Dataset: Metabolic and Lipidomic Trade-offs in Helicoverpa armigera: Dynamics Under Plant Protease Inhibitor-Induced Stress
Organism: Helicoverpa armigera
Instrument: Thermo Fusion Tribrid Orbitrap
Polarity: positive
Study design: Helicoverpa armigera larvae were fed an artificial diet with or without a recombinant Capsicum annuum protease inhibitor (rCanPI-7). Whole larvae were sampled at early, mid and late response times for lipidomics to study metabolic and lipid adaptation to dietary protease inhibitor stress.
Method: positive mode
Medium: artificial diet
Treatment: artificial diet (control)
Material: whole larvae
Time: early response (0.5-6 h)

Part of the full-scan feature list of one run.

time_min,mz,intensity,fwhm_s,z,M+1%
6.89,523.3220,2.1e5,9,-,-
6.89,516.4259,1.9e5,15,1,33
6.89,967.4692,1.7e5,26,1,46
6.89,545.3426,1.6e5,9,-,-
6.89,631.4556,1.6e5,30,1,44
6.89,628.5151,1.2e5,35,1,54
6.89,794.4951,1.1e5,13,1,52
6.89,989.4510,1.1e5,24,1,40
6.89,373.2324,1.1e5,22,-,-
6.89,727.5236,1.1e5,13,1,63
6.89,509.3836,1.0e5,15,-,-
6.89,687.5320,9.6e4,13,1,53
6.89,522.3553,9.5e4,50,-,-
6.89,440.3110,9.2e4,9,-,-
6.89,542.3219,8.5e4,26,-,-
6.89,757.4848,8.3e4,11,-,-
6.89,396.3471,8.3e4,13,-,-
6.89,1006.7194,8.1e4,43,1,60
6.89,575.3881,8.1e4,28,-,-
6.89,745.5360,7.9e4,13,-,-
6.89,905.4943,7.6e4,33,-,-
6.89,629.4182,7.5e4,29,-,-
6.89,755.5441,7.1e4,15,1,34
6.89,647.4493,6.9e4,30,-,-
6.89,750.5883,6.9e4,13,-,-
6.89,635.4862,6.4e4,17,-,-
6.89,478.3867,5.8e4,9,-,-
6.89,565.3506,5.7e4,13,-,-
6.89,679.4758,5.0e4,33,-,-
6.89,499.3993,4.8e4,11,-,-
6.89,826.5217,4.7e4,7,-,-
6.89,555.4410,4.4e4,35,-,-
6.89,535.3609,4.4e4,11,-,-
6.89,1005.7072,4.4e4,20,-,-
6.89,568.4218,4.3e4,9,-,-
6.89,655.4528,4.3e4,26,-,-
6.92,703.5258,1.1e6,15,1,48
6.92,725.5078,6.5e5,20,1,50
6.92,747.4894,2.3e5,15,1,48
6.92,685.5160,2.3e5,24,1,55
